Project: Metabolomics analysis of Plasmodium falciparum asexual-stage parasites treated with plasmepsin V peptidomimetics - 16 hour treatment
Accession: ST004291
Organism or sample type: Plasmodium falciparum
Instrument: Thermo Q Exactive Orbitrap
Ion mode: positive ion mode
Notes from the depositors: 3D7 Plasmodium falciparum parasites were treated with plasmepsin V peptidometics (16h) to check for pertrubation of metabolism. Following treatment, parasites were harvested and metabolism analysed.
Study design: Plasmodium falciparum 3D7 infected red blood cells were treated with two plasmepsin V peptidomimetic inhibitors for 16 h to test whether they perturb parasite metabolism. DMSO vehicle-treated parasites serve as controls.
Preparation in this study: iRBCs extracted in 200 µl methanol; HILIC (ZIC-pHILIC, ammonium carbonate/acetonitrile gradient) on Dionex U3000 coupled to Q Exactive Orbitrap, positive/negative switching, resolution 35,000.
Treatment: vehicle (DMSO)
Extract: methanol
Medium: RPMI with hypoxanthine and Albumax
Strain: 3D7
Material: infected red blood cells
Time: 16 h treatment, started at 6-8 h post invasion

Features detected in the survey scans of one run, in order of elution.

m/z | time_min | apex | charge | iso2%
212.128 | 12.16 | 8.5e4 | - | -
212.087 | 12.18 | 2.0e5 | - | -
216.123 | 12.18 | 1.2e5 | - | -
201.037 | 12.18 | 6.5e4 | - | -
348.773 | 12.18 | 5.5e4 | - | -
340.718 | 12.18 | 4.3e4 | - | -
383.217 | 12.20 | 8.1e4 | - | -
147.113 | 12.20 | 7.4e4 | - | -
231.170 | 12.20 | 3.7e4 | - | -
226.070 | 12.20 | 3.5e4 | - | -
280.113 | 12.21 | 7.4e4 | - | -
299.712 | 12.21 | 4.2e4 | - | -
196.082 | 12.23 | 1.2e5 | - | -
223.019 | 12.25 | 6.8e4 | - | -
232.129 | 12.25 | 4.9e4 | - | -
498.401 | 12.25 | 4.8e4 | - | -
412.795 | 12.25 | 4.6e4 | - | -
116.104 | 12.26 | 9.7e4 | - | -
337.161 | 12.26 | 8.8e4 | - | -
731.238 | 12.26 | 6.5e4 | - | -
199.060 | 12.26 | 6.2e4 | - | -
148.039 | 12.26 | 5.6e4 | - | -
245.186 | 12.28 | 1.4e5 | - | -
116.063 | 12.28 | 1.3e5 | - | -
342.239 | 12.28 | 8.2e4 | - | -
176.092 | 12.28 | 6.1e4 | - | -
329.005 | 12.28 | 5.2e4 | - | -
234.095 | 12.28 | 3.6e4 | - | -
300.098 | 12.29 | 1.9e5 | - | -
400.243 | 12.29 | 9.3e4 | - | -
453.277 | 12.29 | 8.3e4 | - | -
462.349 | 12.29 | 7.2e4 | - | -
265.999 | 12.29 | 6.0e4 | - | -
146.165 | 12.29 | 5.7e4 | - | -
362.022 | 12.29 | 5.5e4 | - | -
231.134 | 12.31 | 1.4e5 | - | -
343.306 | 12.31 | 1.2e5 | - | -
246.091 | 12.31 | 9.5e4 | - | -
212.138 | 12.31 | 5.8e4 | - | -
162.076 | 12.31 | 4.9e4 | - | -
138.052 | 12.33 | 2.8e5 | - | -
224.128 | 12.33 | 1.9e5 | - | -
230.158 | 12.33 | 1.4e5 | - | -
117.068 | 12.33 | 1.3e5 | - | -
160.034 | 12.33 | 7.8e4 | - | -
332.257 | 12.33 | 6.9e4 | - | -
340.203 | 12.33 | 6.7e4 | - | -
371.963 | 12.33 | 5.8e4 | - | -
200.027 | 12.34 | 1.3e5 | - | -
300.204 | 12.34 | 1.0e5 | - | -
336.066 | 12.34 | 8.2e4 | - | -
281.113 | 12.34 | 7.1e4 | - | -
131.118 | 12.34 | 4.6e4 | - | -
143.081 | 12.36 | 2.6e5 | - | -
238.092 | 12.36 | 1.1e5 | - | -
116.102 | 12.36 | 8.1e4 | - | -
328.161 | 12.36 | 6.3e4 | - | -
227.199 | 12.36 | 5.9e4 | - | -
579.945 | 12.36 | 4.1e4 | - | -
116.058 | 12.37 | 2.3e5 | - | -
100.112 | 12.37 | 1.1e5 | - | -
212.134 | 12.37 | 1.1e5 | - | -
212.033 | 12.39 | 6.7e4 | - | -
238.071 | 12.39 | 6.2e4 | - | -
310.243 | 12.39 | 4.9e4 | - | -
698.539 | 12.39 | 4.4e4 | - | -
212.123 | 12.41 | 7.7e4 | - | -
277.731 | 12.41 | 7.1e4 | - | -
302.899 | 12.41 | 6.5e4 | - | -
154.026 | 12.41 | 6.1e4 | - | -
294.206 | 12.41 | 5.3e4 | - | -
130.050 | 12.41 | 4.6e4 | - | -
177.091 | 12.41 | 4.4e4 | - | -
268.104 | 12.42 | 8.0e4 | - | -
296.051 | 12.42 | 6.5e4 | - | -
412.795 | 12.44 | 4.1e4 | - | -
289.103 | 12.44 | 4.0e4 | - | -
163.075 | 12.44 | 3.5e4 | - | -
304.248 | 12.44 | 3.4e4 | - | -
195.065 | 12.46 | 6.4e4 | - | -
158.092 | 12.46 | 4.9e4 | - | -
327.008 | 12.46 | 4.7e4 | - | -
236.180 | 12.46 | 4.2e4 | - | -
218.112 | 12.47 | 1.1e5 | - | -
340.326 | 12.47 | 7.4e4 | - | -
212.176 | 12.47 | 5.1e4 | - | -
256.059 | 12.49 | 9.9e4 | - | -
212.936 | 12.49 | 6.3e4 | - | -
288.101 | 12.50 | 1.3e5 | - | -
227.138 | 12.50 | 4.6e4 | - | -
249.205 | 12.50 | 3.9e4 | - | -
280.162 | 12.50 | 3.8e4 | - | -
256.081 | 12.52 | 4.1e4 | - | -
256.104 | 12.54 | 7.9e4 | - | -
257.097 | 12.54 | 3.9e4 | - | -
268.893 | 12.57 | 5.7e4 | - | -
277.083 | 12.60 | 6.6e4 | - | -
452.359 | 12.60 | 6.3e4 | - | -
231.123 | 12.60 | 4.2e4 | - | -
146.081 | 12.60 | 4.1e4 | - | -
462.850 | 12.60 | 4.1e4 | - | -
276.196 | 12.62 | 8.8e4 | - | -
162.098 | 12.62 | 4.6e4 | - | -
322.107 | 12.62 | 3.4e4 | - | -
236.112 | 12.64 | 7.7e4 | - | -
158.154 | 12.64 | 5.5e4 | - | -
645.955 | 12.64 | 5.2e4 | - | -
212.128 | 12.64 | 4.8e4 | - | -
166.050 | 12.65 | 2.6e5 | - | -
153.076 | 12.65 | 1.2e5 | - | -
474.103 | 12.65 | 6.9e4 | - | -
130.966 | 12.65 | 5.2e4 | - | -
147.115 | 12.65 | 4.3e4 | - | -
192.087 | 12.67 | 2.8e5 | - | -
340.041 | 12.67 | 4.7e4 | - | -
340.302 | 12.68 | 1.0e5 | - | -
340.191 | 12.68 | 8.4e4 | - | -
248.113 | 12.68 | 5.2e4 | - | -
445.164 | 12.68 | 4.6e4 | - | -
499.973 | 12.68 | 3.9e4 | - | -
353.990 | 12.70 | 6.6e4 | - | -
146.165 | 12.70 | 6.2e4 | - | -
191.102 | 12.72 | 1.9e5 | - | -
162.136 | 12.72 | 5.4e4 | - | -
226.180 | 12.72 | 5.1e4 | - | -
393.983 | 12.72 | 4.9e4 | - | -
146.135 | 12.72 | 4.8e4 | - | -
326.280 | 12.72 | 4.0e4 | - | -
123.044 | 12.73 | 9.4e4 | - | -
212.067 | 12.73 | 6.4e4 | - | -
437.974 | 12.73 | 5.4e4 | - | -
477.991 | 12.73 | 5.1e4 | - | -
145.105 | 12.73 | 4.7e4 | - | -
170.102 | 12.73 | 4.3e4 | - | -
235.117 | 12.75 | 1.0e5 | - | -
415.991 | 12.77 | 8.0e4 | - | -
393.168 | 12.77 | 6.3e4 | - | -
236.072 | 12.77 | 5.9e4 | - | -
117.054 | 12.78 | 1.8e5 | - | -
332.008 | 12.78 | 1.4e5 | - | -
363.154 | 12.78 | 9.2e4 | - | -
251.164 | 12.78 | 8.0e4 | - | -
147.044 | 12.78 | 7.5e4 | - | -
437.132 | 12.78 | 7.0e4 | - | -
212.015 | 12.78 | 5.0e4 | - | -
119.049 | 12.78 | 4.6e4 | - | -
288.019 | 12.78 | 4.0e4 | - | -
513.082 | 12.78 | 4.0e4 | - | -
330.999 | 12.78 | 3.9e4 | - | -
535.063 | 12.78 | 3.6e4 | - | -
224.100 | 12.78 | 3.3e4 | - | -
175.119 | 12.80 | 1.4e5 | - | -
212.078 | 12.80 | 1.2e5 | - | -
161.096 | 12.80 | 1.2e5 | - | -
394.009 | 12.80 | 9.0e4 | - | -
429.100 | 12.80 | 8.4e4 | - | -
150.026 | 12.80 | 6.5e4 | - | -
451.082 | 12.80 | 5.0e4 | - | -
285.241 | 12.80 | 4.3e4 | - | -
225.034 | 12.81 | 8.3e4 | - | -
247.016 | 12.81 | 5.2e4 | - | -
340.203 | 12.83 | 5.0e4 | - | -
152.118 | 12.83 | 4.3e4 | - | -
318.129 | 12.83 | 4.0e4 | - | -
147.076 | 12.85 | 3.6e4 | - | -
385.128 | 12.88 | 2.8e5 | - | -
260.149 | 12.88 | 1.0e5 | - | -
472.376 | 12.88 | 7.9e4 | - | -
227.199 | 12.88 | 6.6e4 | - | -
213.016 | 12.88 | 6.2e4 | - | -
130.966 | 12.88 | 6.0e4 | - | -
130.086 | 12.88 | 3.9e4 | - | -
212.176 | 12.88 | 3.9e4 | - | -
272.233 | 12.88 | 3.8e4 | - | -
300.706 | 12.88 | 3.6e4 | - | -
340.190 | 12.90 | 6.4e4 | - | -
340.339 | 12.90 | 6.1e4 | - | -
230.042 | 12.90 | 4.9e4 | - | -
227.138 | 12.90 | 4.9e4 | - | -
340.042 | 12.90 | 4.2e4 | - | -
236.180 | 12.90 | 4.1e4 | - | -
453.237 | 12.90 | 3.4e4 | - | -
284.222 | 12.91 | 6.3e4 | - | -
332.257 | 12.91 | 4.4e4 | - | -
278.961 | 12.91 | 3.5e4 | - | -
387.247 | 12.91 | 3.4e4 | - | -
223.634 | 12.93 | 4.4e4 | - | -
462.850 | 12.93 | 4.3e4 | - | -
175.108 | 12.95 | 1.1e5 | - | -
99.044 | 12.95 | 6.9e4 | - | -
196.081 | 12.95 | 6.8e4 | - | -
261.108 | 12.95 | 6.1e4 | - | -
256.979 | 12.95 | 5.9e4 | - | -
234.997 | 12.95 | 5.8e4 | - | -
221.113 | 12.95 | 5.5e4 | - | -
386.132 | 12.95 | 5.5e4 | - | -
156.102 | 12.95 | 4.8e4 | - | -
186.124 | 12.95 | 4.3e4 | - | -
160.181 | 12.95 | 4.3e4 | - | -
201.037 | 12.95 | 4.1e4 | - | -
196.133 | 12.95 | 3.9e4 | - | -
304.248 | 12.95 | 3.4e4 | - | -
177.087 | 12.96 | 4.9e4 | - | -
238.092 | 12.98 | 5.3e4 | - | -
176.092 | 12.99 | 3.9e4 | - | -
453.233 | 13.01 | 4.2e4 | - | -
453.429 | 13.01 | 4.2e4 | - | -
698.542 | 13.01 | 3.6e4 | - | -
292.102 | 13.06 | 2.6e5 | - | -
327.129 | 13.06 | 1.9e5 | - | -
290.134 | 13.06 | 1.1e5 | - | -
181.070 | 13.06 | 5.8e4 | - | -
351.751 | 13.06 | 5.8e4 | - | -
167.106 | 13.06 | 3.9e4 | - | -
233.063 | 13.06 | 3.8e4 | - | -
312.116 | 13.06 | 3.6e4 | - | -
336.066 | 13.08 | 1.2e5 | - | -
202.921 | 13.08 | 5.8e4 | - | -
178.071 | 13.08 | 5.6e4 | - | -
138.055 | 13.08 | 3.6e4 | - | -
212.129 | 13.09 | 1.5e5 | - | -
212.056 | 13.09 | 1.2e5 | - | -
340.327 | 13.09 | 1.2e5 | - | -
309.129 | 13.09 | 6.2e4 | - | -
429.207 | 13.09 | 6.1e4 | - | -
224.113 | 13.11 | 2.6e5 | 1 | -
222.097 | 13.11 | 1.4e5 | - | -
188.035 | 13.11 | 1.1e5 | - | -
330.058 | 13.11 | 6.5e4 | - | -
358.048 | 13.11 | 5.6e4 | - | -
617.220 | 13.11 | 5.3e4 | - | -
246.108 | 13.11 | 4.0e4 | - | -
204.087 | 13.13 | 7.8e4 | - | -
204.009 | 13.13 | 6.9e4 | - | -
229.093 | 13.13 | 3.7e4 | - | -
145.097 | 13.13 | 3.5e4 | - | -
401.176 | 13.14 | 2.4e5 | 1 | -
250.891 | 13.14 | 8.4e4 | - | -
212.061 | 13.16 | 1.0e5 | - | -
354.096 | 13.16 | 5.8e4 | - | -
453.237 | 13.16 | 4.9e4 | - | -
142.086 | 13.16 | 3.7e4 | - | -
212.112 | 13.17 | 9.0e4 | - | -
340.315 | 13.17 | 6.0e4 | - | -
293.106 | 13.17 | 3.9e4 | - | -
189.123 | 13.19 | 1.4e5 | - | -
340.302 | 13.19 | 8.7e4 | - | -
246.133 | 13.19 | 4.0e4 | - | -
212.137 | 13.19 | 3.8e4 | - | -
265.179 | 13.19 | 3.4e4 | - | -
130.159 | 13.21 | 5.4e4 | - | -
162.929 | 13.21 | 5.4e4 | - | -
367.136 | 13.21 | 4.5e4 | - | -
160.181 | 13.21 | 4.2e4 | - | -
128.070 | 13.21 | 4.0e4 | - | -
413.790 | 13.22 | 7.7e4 | - | -
351.751 | 13.22 | 5.4e4 | - | -
168.069 | 13.22 | 4.0e4 | - | -
277.179 | 13.22 | 3.7e4 | - | -
215.129 | 13.22 | 3.5e4 | - | -
144.927 | 13.24 | 2.7e5 | - | -
163.133 | 13.24 | 4.2e4 | - | -
262.085 | 13.26 | 1.3e5 | - | -
250.188 | 13.26 | 4.9e4 | - | -
220.029 | 13.27 | 5.7e4 | - | -
234.096 | 13.27 | 4.8e4 | - | -
247.092 | 13.29 | 6.6e4 | - | -
280.092 | 13.29 | 5.9e4 | - | -
392.287 | 13.29 | 5.9e4 | - | -
251.164 | 13.29 | 5.6e4 | - | -
290.884 | 13.29 | 4.7e4 | - | -
127.039 | 13.29 | 4.1e4 | - | -
163.075 | 13.29 | 3.8e4 | - | -
351.158 | 13.29 | 3.8e4 | - | -
173.128 | 13.29 | 3.8e4 | - | -
145.049 | 13.31 | 1.2e5 | - | -
217.070 | 13.31 | 8.0e4 | - | -
247.128 | 13.31 | 7.8e4 | - | -
414.140 | 13.31 | 5.7e4 | - | -
185.044 | 13.31 | 4.7e4 | - | -
488.176 | 13.31 | 4.4e4 | - | -
131.118 | 13.31 | 3.9e4 | - | -
294.206 | 13.31 | 3.8e4 | - | -
299.712 | 13.31 | 3.5e4 | - | -
245.059 | 13.31 | 3.3e4 | - | -
167.034 | 13.32 | 2.1e5 | - | -
100.112 | 13.32 | 1.1e5 | - | -
414.016 | 13.32 | 7.9e4 | - | -
335.064 | 13.32 | 5.3e4 | - | -
497.337 | 13.32 | 4.4e4 | - | -
326.280 | 13.32 | 3.8e4 | - | -
184.920 | 13.34 | 8.8e4 | - | -
85.028 | 13.34 | 4.2e4 | - | -
289.048 | 13.34 | 3.5e4 | - | -
255.107 | 13.36 | 1.6e5 | - | -
392.033 | 13.36 | 1.5e5 | - | -
350.075 | 13.36 | 1.0e5 | - | -
239.139 | 13.36 | 7.8e4 | - | -
221.025 | 13.36 | 7.2e4 | - | -
246.180 | 13.36 | 3.5e4 | - | -
300.165 | 13.37 | 7.4e4 | - | -
342.073 | 13.39 | 2.0e5 | 1 | -
429.989 | 13.39 | 5.1e4 | - | -
730.058 | 13.39 | 4.1e4 | - | -
209.069 | 13.40 | 1.1e5 | - | -
408.008 | 13.40 | 9.0e4 | - | -
1055.142 | 13.40 | 4.3e4 | - | -
252.048 | 13.44 | 1.2e5 | - | -
386.025 | 13.44 | 9.8e4 | - | -
1033.156 | 13.44 | 5.6e4 | - | -
340.327 | 13.44 | 4.6e4 | - | -
212.011 | 13.44 | 3.8e4 | - | -
227.130 | 13.44 | 3.8e4 | - | -
198.124 | 13.45 | 2.8e5 | - | -
461.271 | 13.45 | 8.1e4 | - | -
263.052 | 13.45 | 7.1e4 | - | -
426.047 | 13.45 | 6.1e4 | - | -
792.059 | 13.45 | 6.0e4 | - | -
151.096 | 13.45 | 5.9e4 | - | -
708.578 | 13.45 | 4.1e4 | - | -
358.046 | 13.47 | 3.0e5 | 1 | -
212.061 | 13.47 | 1.3e5 | - | -
697.086 | 13.47 | 1.1e5 | - | -
564.050 | 13.47 | 7.1e4 | - | -
816.699 | 13.47 | 6.4e4 | - | -
808.033 | 13.47 | 5.6e4 | - | -
365.083 | 13.47 | 5.6e4 | - | -
242.123 | 13.47 | 5.3e4 | - | -
332.257 | 13.47 | 4.8e4 | - | -
1028.640 | 13.48 | 1.1e5 | - | -
247.079 | 13.48 | 5.3e4 | - | -
212.016 | 13.48 | 4.2e4 | - | -
708.078 | 13.50 | 3.0e5 | 1 | -
136.062 | 13.50 | 1.7e5 | - | -
104.070 | 13.50 | 1.7e5 | - | -
251.054 | 13.50 | 1.2e5 | - | -
524.057 | 13.52 | 2.4e5 | - | -
675.105 | 13.52 | 2.4e5 | 2 | -
543.071 | 13.52 | 2.2e5 | 1 | -
212.074 | 13.52 | 1.7e5 | - | -
686.597 | 13.52 | 1.3e5 | - | -
1017.650 | 13.52 | 1.1e5 | 2 | -
1025.636 | 13.52 | 8.6e4 | - | -
97.029 | 13.52 | 8.4e4 | - | -
683.091 | 13.52 | 7.5e4 | 2 | -
1011.176 | 13.52 | 5.4e4 | - | -
697.591 | 13.52 | 5.2e4 | - | -
705.074 | 13.53 | 2.1e5 | 2 | -
428.034 | 13.53 | 1.8e5 | - | -
244.092 | 13.53 | 1.1e5 | - | -
212.122 | 13.53 | 1.0e5 | - | -
713.061 | 13.53 | 9.9e4 | 1 | -
343.552 | 13.53 | 9.3e4 | - | -
160.901 | 13.53 | 8.3e4 | - | -
334.065 | 13.53 | 8.3e4 | - | -
360.223 | 13.53 | 7.9e4 | - | -
112.087 | 13.53 | 6.1e4 | - | -
329.005 | 13.53 | 5.0e4 | - | -
385.130 | 13.53 | 5.0e4 | - | -
136.056 | 13.53 | 4.3e4 | - | -
694.084 | 13.55 | 2.0e5 | 2 | -
716.066 | 13.55 | 1.3e5 | 1 | -
1036.629 | 13.55 | 9.8e4 | 2 | -
1006.659 | 13.55 | 9.1e4 | 2 | -
212.012 | 13.55 | 5.4e4 | - | -
247.140 | 13.55 | 5.1e4 | - | -
123.055 | 13.57 | 2.6e5 | - | -
252.074 | 13.57 | 6.8e4 | - | -
1047.621 | 13.57 | 5.0e4 | - | -
724.051 | 13.58 | 2.5e5 | 1 | -
703.072 | 13.58 | 1.3e5 | 1 | -
462.349 | 13.58 | 8.4e4 | - | -
205.118 | 13.58 | 8.2e4 | - | -
1026.137 | 13.58 | 7.6e4 | - | -
187.108 | 13.58 | 7.0e4 | - | -
724.554 | 13.58 | 6.0e4 | - | -
166.050 | 13.60 | 2.6e5 | - | -
279.159 | 13.60 | 1.7e5 | - | -
223.096 | 13.60 | 1.7e5 | - | -
252.144 | 13.60 | 1.2e5 | - | -
400.243 | 13.60 | 8.0e4 | - | -
525.060 | 13.60 | 7.3e4 | - | -
732.039 | 13.60 | 5.6e4 | - | -
162.076 | 13.60 | 5.2e4 | - | -
219.047 | 13.61 | 1.9e5 | - | -
416.155 | 13.61 | 1.1e5 | - | -
813.682 | 13.61 | 6.6e4 | - | -
227.050 | 13.61 | 5.6e4 | - | -
246.133 | 13.61 | 3.7e4 | - | -
257.152 | 13.63 | 8.8e4 | - | -
233.113 | 13.63 | 5.5e4 | - | -
340.302 | 13.65 | 9.3e4 | - | -
452.359 | 13.65 | 8.8e4 | - | -
257.003 | 13.65 | 7.1e4 | - | -
214.128 | 13.65 | 6.1e4 | - | -
309.129 | 13.65 | 5.6e4 | - | -
235.021 | 13.66 | 2.3e5 | - | -
349.117 | 13.66 | 1.8e5 | - | -
212.116 | 13.66 | 1.3e5 | - | -
740.027 | 13.66 | 8.2e4 | - | -
